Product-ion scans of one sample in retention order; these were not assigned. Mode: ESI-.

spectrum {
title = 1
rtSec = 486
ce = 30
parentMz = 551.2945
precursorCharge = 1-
m/e        Abund
=====================
493.3357   999
551.2927   169
}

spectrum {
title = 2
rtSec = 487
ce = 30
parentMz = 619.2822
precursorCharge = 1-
m/e        Abund
=====================
75.0736    40
87.9686    48
180.8628   51
252.7317   46
274.2350   44
368.9859   50
401.0838   51
493.3358   999
551.2954   566
606.1523   53
}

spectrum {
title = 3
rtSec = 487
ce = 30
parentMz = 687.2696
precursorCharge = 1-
m/e        Abund
=====================
102.0611   42
122.1295   41
309.2521   46
405.9693   41
408.6759   77
429.1149   54
493.3362   999
534.2121   47
551.2932   453
}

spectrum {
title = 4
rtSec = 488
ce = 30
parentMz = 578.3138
m/e        Abund
=====================
82.9242    47
115.0840   37
205.1603   39
209.2102   41
239.8511   46
295.7037   41
493.3356   999
494.3383   78
516.4026   41
578.3141   238
}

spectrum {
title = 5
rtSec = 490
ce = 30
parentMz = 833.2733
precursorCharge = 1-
m/e        Abund
=====================
112.9857   54
138.9869   31
493.3356   999
561.3228   279
}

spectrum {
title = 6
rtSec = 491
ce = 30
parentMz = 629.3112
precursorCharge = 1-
m/e        Abund
=====================
493.3358   999
561.3220   54
}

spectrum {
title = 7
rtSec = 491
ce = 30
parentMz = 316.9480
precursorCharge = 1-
m/e        Abund
=====================
112.9855   999
}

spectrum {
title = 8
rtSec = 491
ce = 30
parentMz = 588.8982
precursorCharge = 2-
m/e        Abund
=====================
112.9854   783
173.4882   180
180.9730   426
248.9605   999
316.9480   204
}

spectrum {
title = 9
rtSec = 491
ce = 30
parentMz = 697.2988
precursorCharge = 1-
m/e        Abund
=====================
493.3358   999
561.3244   49
}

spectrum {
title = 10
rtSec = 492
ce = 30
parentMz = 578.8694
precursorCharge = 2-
m/e        Abund
=====================
102.9568   513
112.9853   136
170.9444   269
173.4875   341
180.9731   95
238.9317   999
248.9604   128
306.9194   291
493.3367   411
1150.4624  52
}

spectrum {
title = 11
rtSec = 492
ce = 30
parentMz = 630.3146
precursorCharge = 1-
m/e        Abund
=====================
493.3363   121
494.3389   999
562.3264   60
}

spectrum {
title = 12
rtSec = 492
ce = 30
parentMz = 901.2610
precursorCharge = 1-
m/e        Abund
=====================
112.9856   99
291.7772   62
313.1830   60
493.3356   999
493.3730   67
506.1060   54
518.7895   55
545.7718   57
561.3228   673
561.3658   63
}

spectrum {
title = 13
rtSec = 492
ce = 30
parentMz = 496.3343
m/e        Abund
=====================
83.8709    244
96.9597    636
98.9555    999
203.8432   255
207.9855   239
232.1844   243
257.8446   238
435.6579   246
477.2821   282
482.1300   260
}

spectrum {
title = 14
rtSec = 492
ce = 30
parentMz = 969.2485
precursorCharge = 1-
m/e        Abund
=====================
112.9857   155
256.7594   107
343.1653   115
395.0850   104
443.3980   108
493.3359   999
561.3234   904
654.7627   117
751.5167   114
838.6786   106
}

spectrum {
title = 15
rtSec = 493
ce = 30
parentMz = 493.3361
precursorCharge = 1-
m/e        Abund
=====================
96.9599    113
493.3358   999
}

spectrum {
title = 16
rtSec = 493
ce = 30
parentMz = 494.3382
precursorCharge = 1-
m/e        Abund
=====================
96.9599    110
494.3390   999
}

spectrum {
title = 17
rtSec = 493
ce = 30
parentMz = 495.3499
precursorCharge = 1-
m/e        Abund
=====================
96.9599    46
98.9558    44
98.9639    12
495.3487   999
}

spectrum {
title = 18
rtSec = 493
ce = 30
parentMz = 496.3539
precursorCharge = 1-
m/e        Abund
=====================
96.9598    31
98.9555    55
109.8986   15
145.0055   15
312.3563   15
496.3564   999
}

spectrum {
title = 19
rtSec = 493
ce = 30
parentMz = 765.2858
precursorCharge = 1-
m/e        Abund
=====================
112.9851   44
493.3358   999
561.3234   222
}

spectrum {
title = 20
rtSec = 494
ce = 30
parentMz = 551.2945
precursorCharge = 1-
m/e        Abund
=====================
100.9247   41
158.2070   45
171.1539   44
173.0415   38
273.9426   38
326.6791   58
482.1257   46
493.3365   999
551.2947   181
}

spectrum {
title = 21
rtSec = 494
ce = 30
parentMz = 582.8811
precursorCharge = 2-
m/e        Abund
=====================
96.8396    64
120.6721   64
173.4842   265
173.4933   127
174.9560   667
242.9436   999
260.0580   66
310.9313   205
411.8354   66
437.0505   74
}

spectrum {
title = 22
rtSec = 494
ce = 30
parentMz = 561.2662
m/e        Abund
=====================
96.9600    35
311.2957   119
481.3093   49
493.3358   999
561.2657   70
}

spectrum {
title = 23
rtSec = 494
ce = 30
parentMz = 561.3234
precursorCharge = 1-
m/e        Abund
=====================
96.9600    34
311.2957   93
493.3358   999
}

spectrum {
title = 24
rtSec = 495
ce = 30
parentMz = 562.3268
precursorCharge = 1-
m/e        Abund
=====================
96.9597    34
311.2955   32
312.2985   85
493.3354   32
494.3390   999
}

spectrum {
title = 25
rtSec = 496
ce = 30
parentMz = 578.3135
m/e        Abund
=====================
109.8666   57
163.0004   63
180.1667   57
205.1504   65
357.1132   57
360.8378   65
493.3358   999
494.3386   109
545.7852   76
578.3145   225
}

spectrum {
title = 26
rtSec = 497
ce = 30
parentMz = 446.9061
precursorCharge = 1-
m/e        Abund
=====================
146.9610   45
174.9559   999
242.9440   93
}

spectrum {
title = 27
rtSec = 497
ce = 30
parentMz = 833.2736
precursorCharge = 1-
m/e        Abund
=====================
95.9843    42
112.9856   80
131.0350   43
374.9274   44
493.2949   53
493.3357   999
541.4688   41
561.3241   371
732.9888   41
755.0352   41
}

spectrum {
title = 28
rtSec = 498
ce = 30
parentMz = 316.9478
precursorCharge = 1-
m/e        Abund
=====================
112.9854   999
}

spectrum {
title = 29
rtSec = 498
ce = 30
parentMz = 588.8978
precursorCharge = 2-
m/e        Abund
=====================
112.9855   779
173.4879   106
180.9730   401
248.9605   999
316.9476   224
}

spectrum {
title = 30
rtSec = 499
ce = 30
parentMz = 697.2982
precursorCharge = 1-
m/e        Abund
=====================
493.3356   999
561.3232   53
}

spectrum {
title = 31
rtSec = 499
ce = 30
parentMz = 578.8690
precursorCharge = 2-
m/e        Abund
=====================
102.9567   512
112.9856   156
170.9441   270
173.4860   308
180.9735   117
238.9316   999
248.9612   172
306.9185   367
448.4373   48
493.3359   261
}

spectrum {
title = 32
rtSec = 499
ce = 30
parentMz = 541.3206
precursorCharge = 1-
m/e        Abund
=====================
79.9567    24
83.8726    27
155.0741   23
155.9718   23
246.7574   28
299.7588   26
325.2910   41
325.3110   450
541.3203   999
}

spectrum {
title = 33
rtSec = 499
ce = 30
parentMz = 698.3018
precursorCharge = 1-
m/e        Abund
=====================
189.9040   38
226.7762   39
261.1525   42
405.6799   50
493.3352   105
494.3390   999
}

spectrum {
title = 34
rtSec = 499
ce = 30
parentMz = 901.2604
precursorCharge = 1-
m/e        Abund
=====================
112.9853   188
148.8168   161
148.8225   143
148.8280   234
148.8352   430
148.8410   130
148.8465   168
148.8525   143
493.3363   999
561.3231   759
}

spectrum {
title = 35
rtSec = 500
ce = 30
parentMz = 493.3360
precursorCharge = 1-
m/e        Abund
=====================
96.9599    111
493.3358   999
}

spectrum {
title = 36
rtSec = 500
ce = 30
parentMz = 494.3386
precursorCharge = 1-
m/e        Abund
=====================
96.9600    105
494.3390   999
}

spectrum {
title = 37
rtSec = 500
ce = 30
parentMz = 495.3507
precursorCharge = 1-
m/e        Abund
=====================
96.9600    47
98.9559    33
173.4896   23
495.3505   999
}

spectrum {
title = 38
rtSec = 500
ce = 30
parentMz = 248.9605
m/e        Abund
=====================
112.9855   999
173.4851   157
}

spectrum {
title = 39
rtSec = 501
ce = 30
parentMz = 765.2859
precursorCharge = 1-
m/e        Abund
=====================
433.2103   33
493.3359   999
561.3242   249
}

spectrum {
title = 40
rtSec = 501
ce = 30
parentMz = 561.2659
m/e        Abund
=====================
96.9599    45
311.2955   112
493.3358   999
561.2672   59
}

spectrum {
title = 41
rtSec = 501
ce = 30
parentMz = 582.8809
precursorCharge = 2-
m/e        Abund
=====================
148.8141   97
148.8223   124
148.8304   260
148.8392   179
148.8471   133
148.8552   106
173.4878   208
174.9558   766
242.9437   999
310.9311   225
}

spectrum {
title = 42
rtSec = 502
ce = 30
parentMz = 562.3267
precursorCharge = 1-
m/e        Abund
=====================
311.2959   32
312.2990   45
493.3353   37
494.3390   999
494.3813   35
}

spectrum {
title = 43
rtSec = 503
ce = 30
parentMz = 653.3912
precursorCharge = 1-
m/e        Abund
=====================
144.1184   747
172.0248   775
272.2599   879
359.2917   973
378.3999   999
407.6857   918
539.7123   939
}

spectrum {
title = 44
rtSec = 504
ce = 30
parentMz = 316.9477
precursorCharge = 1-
m/e        Abund
=====================
112.9854   999
}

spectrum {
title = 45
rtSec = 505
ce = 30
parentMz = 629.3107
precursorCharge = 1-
m/e        Abund
=====================
493.3357   999
561.3232   40
}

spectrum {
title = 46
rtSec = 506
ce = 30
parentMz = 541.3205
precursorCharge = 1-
m/e        Abund
=====================
102.9998   45
133.9695   48
139.1762   46
139.9725   49
176.9964   43
197.0226   52
317.0390   49
325.3108   372
483.4384   57
541.3201   999
}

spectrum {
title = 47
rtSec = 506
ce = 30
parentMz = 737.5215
m/e        Abund
=====================
146.9247   173
148.8557   174
171.1024   436
202.1402   197
281.2480   258
293.2129   471
406.2161   183
455.2646   828
473.2765   999
606.5462   196
}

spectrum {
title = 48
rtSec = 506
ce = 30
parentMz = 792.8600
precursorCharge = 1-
m/e        Abund
=====================
112.9851   894
137.8619   348
180.9728   253
248.9603   999
250.7294   225
293.7898   240
349.2691   255
351.9410   262
507.1846   256
756.8174   339
}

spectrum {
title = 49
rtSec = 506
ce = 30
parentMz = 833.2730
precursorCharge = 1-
m/e        Abund
=====================
157.0447   54
194.0965   63
260.0716   60
261.1862   66
382.9567   58
447.4913   60
493.3357   999
561.3224   338
604.5023   75
756.1666   66
}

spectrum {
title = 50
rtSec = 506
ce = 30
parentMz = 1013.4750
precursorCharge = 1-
m/e        Abund
=====================
152.9957   999
408.1457   258
591.2101   546
737.6440   228
945.4852   891
}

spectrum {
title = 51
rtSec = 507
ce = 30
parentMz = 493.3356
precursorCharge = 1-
m/e        Abund
=====================
96.9599    113
493.3357   999
}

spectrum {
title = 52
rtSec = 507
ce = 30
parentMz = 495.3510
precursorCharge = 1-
m/e        Abund
=====================
84.9125    9
96.9596    36
98.9554    31
245.9279   9
409.7417   11
423.9540   9
434.9995   8
462.5498   10
488.9697   8
495.3503   999
}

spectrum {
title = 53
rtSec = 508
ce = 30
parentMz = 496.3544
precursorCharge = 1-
m/e        Abund
=====================
98.9553    70
174.0087   28
220.2424   32
267.7815   32
298.1364   29
305.7412   34
496.3567   999
}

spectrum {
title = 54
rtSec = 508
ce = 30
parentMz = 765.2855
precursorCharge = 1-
m/e        Abund
=====================
79.9693    33
112.9853   40
133.1537   31
249.9622   35
264.0699   37
426.4711   37
473.5779   33
493.3359   999
501.7468   36
561.3243   185
}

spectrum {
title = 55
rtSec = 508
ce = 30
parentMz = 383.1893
m/e        Abund
=====================
84.9385    212
99.9255    110
100.9334   268
116.9284   999
321.1892   102
339.1993   286
365.1788   45
383.1895   812
}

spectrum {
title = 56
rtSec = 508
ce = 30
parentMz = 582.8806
m/e        Abund
=====================
143.9466   80
174.9561   999
219.1338   92
242.9435   731
250.1851   86
270.7148   70
387.3392   86
409.4782   79
}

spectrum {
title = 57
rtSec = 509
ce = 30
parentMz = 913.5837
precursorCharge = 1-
m/e        Abund
=====================
175.8503   12
257.1546   155
277.1802   35
354.1992   11
605.3842   156
605.9605   12
635.3959   17
655.4227   25
695.4167   21
913.5833   999
}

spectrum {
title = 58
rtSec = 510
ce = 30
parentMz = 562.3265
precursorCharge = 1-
m/e        Abund
=====================
312.2979   71
493.3341   31
494.2962   33
494.3386   999
}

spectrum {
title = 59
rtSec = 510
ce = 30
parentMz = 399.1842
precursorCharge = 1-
m/e        Abund
=====================
100.9332   102
214.1487   30
351.9929   34
367.1944   999
}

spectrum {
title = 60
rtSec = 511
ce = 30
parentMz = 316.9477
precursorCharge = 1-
m/e        Abund
=====================
112.9854   999
}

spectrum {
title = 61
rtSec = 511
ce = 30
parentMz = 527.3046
m/e        Abund
=====================
79.9571    23
102.9566   15
254.9165   17
311.2955   409
344.8962   21
527.3046   999
}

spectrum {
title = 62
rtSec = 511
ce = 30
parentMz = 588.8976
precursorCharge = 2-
m/e        Abund
=====================
112.9855   831
173.4914   90
180.9730   455
248.9605   999
316.9478   216
}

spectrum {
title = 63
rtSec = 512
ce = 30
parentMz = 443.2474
m/e        Abund
=====================
102.9567   117
112.9855   32
359.1535   999
427.2160   481
}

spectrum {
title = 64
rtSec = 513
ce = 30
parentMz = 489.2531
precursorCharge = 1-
m/e        Abund
=====================
359.1534   999
427.2160   559
443.2471   78
}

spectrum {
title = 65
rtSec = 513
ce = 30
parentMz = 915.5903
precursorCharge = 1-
m/e        Abund
=====================
205.1602   118
277.1805   408
389.2328   297
415.4826   97
437.2543   87
479.2646   134
530.2051   69
607.3992   493
697.4310   157
915.5910   999
}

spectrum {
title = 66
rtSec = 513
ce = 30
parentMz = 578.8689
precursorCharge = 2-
m/e        Abund
=====================
102.9566   532
112.9853   202
170.9438   219
173.4851   158
180.9729   100
238.9317   999
248.9606   114
306.9184   339
493.3367   126
931.1180   65
}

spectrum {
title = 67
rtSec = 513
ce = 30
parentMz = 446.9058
m/e        Abund
=====================
146.9609   64
174.9559   999
242.9435   83
}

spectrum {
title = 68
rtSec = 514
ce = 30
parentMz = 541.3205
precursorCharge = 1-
m/e        Abund
=====================
106.0902   61
135.1517   68
148.8208   134
148.8328   357
148.8448   137
313.6931   59
325.3106   348
337.6858   68
541.3209   999
}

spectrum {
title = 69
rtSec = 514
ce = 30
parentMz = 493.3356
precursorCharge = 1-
m/e        Abund
=====================
96.9599    114
493.3356   999
}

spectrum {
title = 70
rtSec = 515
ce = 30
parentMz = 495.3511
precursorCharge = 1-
m/e        Abund
=====================
96.9597    62
98.9556    43
98.9640    11
104.8537   10
106.8824   10
162.8999   10
407.0970   12
440.8775   14
495.3473   999
}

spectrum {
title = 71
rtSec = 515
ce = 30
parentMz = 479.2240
m/e        Abund
=====================
96.9598    881
100.0644   463
241.8555   426
243.0048   488
312.0614   436
312.2851   461
359.1543   999
383.0540   461
413.4926   448
427.2150   651
}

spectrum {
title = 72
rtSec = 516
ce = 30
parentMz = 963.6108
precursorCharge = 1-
m/e        Abund
=====================
205.1601   208
277.1808   511
278.1839   363
389.2330   258
390.2374   254
608.4034   543
609.4068   598
698.4366   320
699.4384   464
917.6051   999
}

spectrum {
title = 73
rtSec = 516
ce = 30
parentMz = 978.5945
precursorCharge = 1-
m/e        Abund
=====================
95.1163    457
112.9850   598
178.9811   458
376.1725   494
387.2354   516
415.9146   520
706.5475   999
782.1727   500
784.9888   540
887.7164   584
}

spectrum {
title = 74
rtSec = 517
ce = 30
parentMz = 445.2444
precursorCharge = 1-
m/e        Abund
=====================
104.9538   125
112.9852   41
360.1551   168
361.1514   999
429.2147   643
}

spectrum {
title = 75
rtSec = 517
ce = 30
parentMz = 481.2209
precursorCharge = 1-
m/e        Abund
=====================
126.1157   477
159.1728   439
264.2767   425
277.9932   517
332.3057   420
409.3118   999
464.0021   478
}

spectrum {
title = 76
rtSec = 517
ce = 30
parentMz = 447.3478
m/e        Abund
=====================
146.9608   61
148.8229   48
148.8283   47
148.8353   104
148.8411   48
174.9559   999
179.0712   109
242.9436   73
363.1492   78
447.3480   933
}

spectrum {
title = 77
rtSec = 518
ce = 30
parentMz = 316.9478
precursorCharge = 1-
m/e        Abund
=====================
112.9853   999
}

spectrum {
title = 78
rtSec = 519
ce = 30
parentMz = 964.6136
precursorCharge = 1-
m/e        Abund
=====================
277.1809   443
278.1839   450
389.2329   226
608.4044   199
609.4061   292
610.4094   266
698.4368   186
699.4391   190
700.4413   195
918.6086   999
}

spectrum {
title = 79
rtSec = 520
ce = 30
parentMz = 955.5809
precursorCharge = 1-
m/e        Abund
=====================
161.0925   403
199.9113   490
211.1830   453
489.2081   471
684.1927   464
728.9608   448
917.6069   999
}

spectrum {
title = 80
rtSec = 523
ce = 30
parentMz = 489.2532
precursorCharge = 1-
m/e        Abund
=====================
359.1535   999
427.2160   610
443.2472   83
}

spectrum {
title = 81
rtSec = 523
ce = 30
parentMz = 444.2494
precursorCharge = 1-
m/e        Abund
=====================
359.1536   252
360.1551   999
428.2179   579
}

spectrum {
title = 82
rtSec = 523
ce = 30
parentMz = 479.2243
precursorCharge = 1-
m/e        Abund
=====================
82.9843    492
96.9599    999
137.9345   549
170.8060   705
324.1766   696
359.1527   969
405.4173   910
427.2151   745
}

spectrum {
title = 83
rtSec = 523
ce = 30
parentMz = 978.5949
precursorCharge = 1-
m/e        Abund
=====================
91.1008    717
101.0103   768
130.8332   717
315.6583   818
407.8308   999
442.4186   780
483.5366   831
507.4702   803
}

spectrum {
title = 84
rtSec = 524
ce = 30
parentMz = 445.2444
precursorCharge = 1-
m/e        Abund
=====================
104.9537   164
112.9855   52
360.1549   154
361.1511   999
429.2152   564
}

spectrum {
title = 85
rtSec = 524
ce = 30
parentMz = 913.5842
m/e        Abund
=====================
112.9858   95
154.9138   81
179.9267   94
188.9884   86
250.7310   97
257.1552   216
913.5840   999
}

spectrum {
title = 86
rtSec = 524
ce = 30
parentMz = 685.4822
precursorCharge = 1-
m/e        Abund
=====================
79.9117    180
148.8105   349
148.8228   359
148.8346   999
301.9071   203
683.8857   204
}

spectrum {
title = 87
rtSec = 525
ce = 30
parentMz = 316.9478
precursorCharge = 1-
m/e        Abund
=====================
112.9854   999
}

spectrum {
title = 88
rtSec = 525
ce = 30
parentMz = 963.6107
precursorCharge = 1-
m/e        Abund
=====================
277.1807   621
278.1851   449
390.2365   298
480.2687   250
607.3989   336
608.4035   513
609.4079   555
698.4352   319
699.4399   550
917.6055   999
}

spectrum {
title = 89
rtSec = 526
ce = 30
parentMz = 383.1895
m/e        Abund
=====================
84.9382    311
86.0288    84
100.9333   266
116.9284   971
164.9619   92
299.7445   129
321.1892   150
339.1995   320
366.8839   97
383.1898   999
}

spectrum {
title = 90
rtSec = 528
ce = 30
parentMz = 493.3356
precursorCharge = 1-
m/e        Abund
=====================
96.9600    104
493.3358   999
}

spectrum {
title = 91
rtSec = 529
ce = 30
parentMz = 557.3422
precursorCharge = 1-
m/e        Abund
=====================
79.9570    9
81.9528    12
89.1156    8
339.3266   237
339.3501   11
340.3300   100
341.3331   116
422.4819   8
548.8656   9
557.3383   999
}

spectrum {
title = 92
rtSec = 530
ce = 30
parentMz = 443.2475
m/e        Abund
=====================
102.9567   155
112.9855   40
359.1535   999
427.2160   471
}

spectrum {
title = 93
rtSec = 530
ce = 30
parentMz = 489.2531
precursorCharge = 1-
m/e        Abund
=====================
359.1535   999
427.2161   567
443.2471   67
}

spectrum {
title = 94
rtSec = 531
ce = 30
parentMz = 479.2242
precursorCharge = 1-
m/e        Abund
=====================
90.9552    873
99.0930    761
134.9919   771
139.0068   970
287.0246   741
319.3834   817
385.2150   776
397.8726   999
468.8403   748
}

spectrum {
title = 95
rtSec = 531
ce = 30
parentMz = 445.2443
m/e        Abund
=====================
104.9537   497
112.9852   107
279.8448   56
360.1550   126
361.1510   999
361.1808   66
361.1850   47
385.3746   50
405.3383   66
429.2148   513
}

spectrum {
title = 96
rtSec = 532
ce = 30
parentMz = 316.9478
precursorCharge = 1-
m/e        Abund
=====================
112.9854   999
173.4876   38
}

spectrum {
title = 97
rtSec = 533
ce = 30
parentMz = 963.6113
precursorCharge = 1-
m/e        Abund
=====================
196.9274   291
277.1817   522
278.1846   342
279.1861   284
389.2315   308
390.2369   329
476.2819   337
609.4073   620
698.4338   532
917.6072   999
}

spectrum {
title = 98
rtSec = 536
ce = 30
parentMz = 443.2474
m/e        Abund
=====================
102.9567   322
112.9855   74
359.1536   999
427.2159   495
}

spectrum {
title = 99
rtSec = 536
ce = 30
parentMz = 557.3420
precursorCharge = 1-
m/e        Abund
=====================
190.9390   18
339.3265   216
340.3295   70
341.3339   117
408.4732   16
518.1863   14
557.3383   999
}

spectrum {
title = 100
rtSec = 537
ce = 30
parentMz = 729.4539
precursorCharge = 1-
m/e        Abund
=====================
89.8664    121
112.9855   657
233.1154   203
281.2483   428
311.2230   999
333.2038   257
391.6926   123
593.4771   181
614.4407   111
615.4592   178
}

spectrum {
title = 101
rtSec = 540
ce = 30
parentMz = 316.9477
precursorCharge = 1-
m/e        Abund
=====================
112.9854   999
}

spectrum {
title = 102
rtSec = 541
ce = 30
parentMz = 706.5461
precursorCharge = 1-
m/e        Abund
=====================
127.0508   212
145.0615   231
281.2478   167
282.2505   140
406.0898   130
423.2858   221
424.2901   358
485.3110   125
646.8456   135
706.5458   999
}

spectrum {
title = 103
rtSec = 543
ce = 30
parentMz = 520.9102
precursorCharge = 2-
m/e        Abund
=====================
112.9854   999
173.4886   51
180.9729   381
248.9604   649
316.9471   76
}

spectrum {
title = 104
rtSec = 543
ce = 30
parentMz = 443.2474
m/e        Abund
=====================
102.9567   677
112.9855   155
170.9436   54
238.9322   35
359.1536   999
427.2165   453
}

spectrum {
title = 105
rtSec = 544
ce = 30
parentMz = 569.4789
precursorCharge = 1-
m/e        Abund
=====================
171.1023   43
255.2332   459
256.2369   227
257.2392   63
311.2226   130
312.2266   230
313.2394   999
331.2488   64
344.0433   46
569.4738   122
}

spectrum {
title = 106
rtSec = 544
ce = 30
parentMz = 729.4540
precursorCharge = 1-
m/e        Abund
=====================
112.9855   579
148.8343   490
148.8427   325
148.8508   252
233.1159   794
281.2491   555
311.2230   999
333.2052   267
593.4797   382
615.4607   376
}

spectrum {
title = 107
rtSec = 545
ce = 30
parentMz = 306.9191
m/e        Abund
=====================
102.9567   999
112.9854   118
173.4895   143
}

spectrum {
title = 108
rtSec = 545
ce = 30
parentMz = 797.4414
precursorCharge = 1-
m/e        Abund
=====================
112.9855   821
233.1157   785
281.2487   394
311.2225   999
333.2047   580
349.2359   177
593.4769   431
606.5450   165
615.4612   563
776.0657   205
}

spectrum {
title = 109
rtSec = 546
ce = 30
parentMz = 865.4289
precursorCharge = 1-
m/e        Abund
=====================
112.9855   999
118.0434   146
204.8875   157
233.1165   380
311.2217   206
349.2355   307
426.6674   204
559.2894   209
580.3210   184
}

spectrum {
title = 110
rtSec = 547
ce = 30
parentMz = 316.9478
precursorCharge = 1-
m/e        Abund
=====================
112.9854   999
}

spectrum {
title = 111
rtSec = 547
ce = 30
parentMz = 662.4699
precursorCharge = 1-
m/e        Abund
=====================
233.1158   704
234.1189   424
281.2493   636
282.2517   452
311.2227   999
312.2261   666
333.2060   175
334.2079   230
594.4804   275
616.4661   345
}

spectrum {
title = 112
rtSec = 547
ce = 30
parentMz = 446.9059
m/e        Abund
=====================
146.9609   32
174.9560   999
180.7947   36
242.9439   86
}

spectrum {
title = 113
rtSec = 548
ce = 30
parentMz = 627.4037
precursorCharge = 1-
m/e        Abund
=====================
194.7747   948
198.8362   902
290.7543   823
334.9558   971
418.7453   999
462.3909   874
}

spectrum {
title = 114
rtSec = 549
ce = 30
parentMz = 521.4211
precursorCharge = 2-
m/e        Abund
=====================
112.9855   999
173.4892   132
180.9729   356
239.1650   211
248.9606   586
281.2488   186
316.9478   74
}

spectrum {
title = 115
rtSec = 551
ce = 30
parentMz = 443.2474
m/e        Abund
=====================
102.9567   999
111.1057   34
112.9855   232
170.9440   83
238.9314   54
340.4132   37
359.1533   746
427.2163   391
}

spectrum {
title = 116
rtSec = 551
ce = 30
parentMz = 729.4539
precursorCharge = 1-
m/e        Abund
=====================
112.9856   631
233.1162   391
281.2492   406
311.2227   999
333.2059   274
349.2368   169
593.4797   204
615.4613   347
661.5170   85
727.4537   88
}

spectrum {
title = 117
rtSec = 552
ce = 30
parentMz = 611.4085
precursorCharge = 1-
m/e        Abund
=====================
135.0001   782
236.2939   680
322.8058   937
362.1433   999
586.1323   834
}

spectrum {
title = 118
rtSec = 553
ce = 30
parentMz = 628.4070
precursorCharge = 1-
m/e        Abund
=====================
113.8808   672
201.8612   783
215.0537   617
276.7486   759
328.6591   794
385.2646   808
397.7759   802
531.3910   817
534.0090   743
583.1244   999
}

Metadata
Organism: Helicoverpa armigera
Instrument: Thermo Fusion Tribrid Orbitrap
Preparation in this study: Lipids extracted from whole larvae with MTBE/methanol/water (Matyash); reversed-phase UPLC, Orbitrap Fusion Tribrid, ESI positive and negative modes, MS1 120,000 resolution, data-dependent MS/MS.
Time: late response (48 h)
Treatment: artificial diet (control)
Medium: artificial diet
Method: negative mode
Material: whole larvae
Study: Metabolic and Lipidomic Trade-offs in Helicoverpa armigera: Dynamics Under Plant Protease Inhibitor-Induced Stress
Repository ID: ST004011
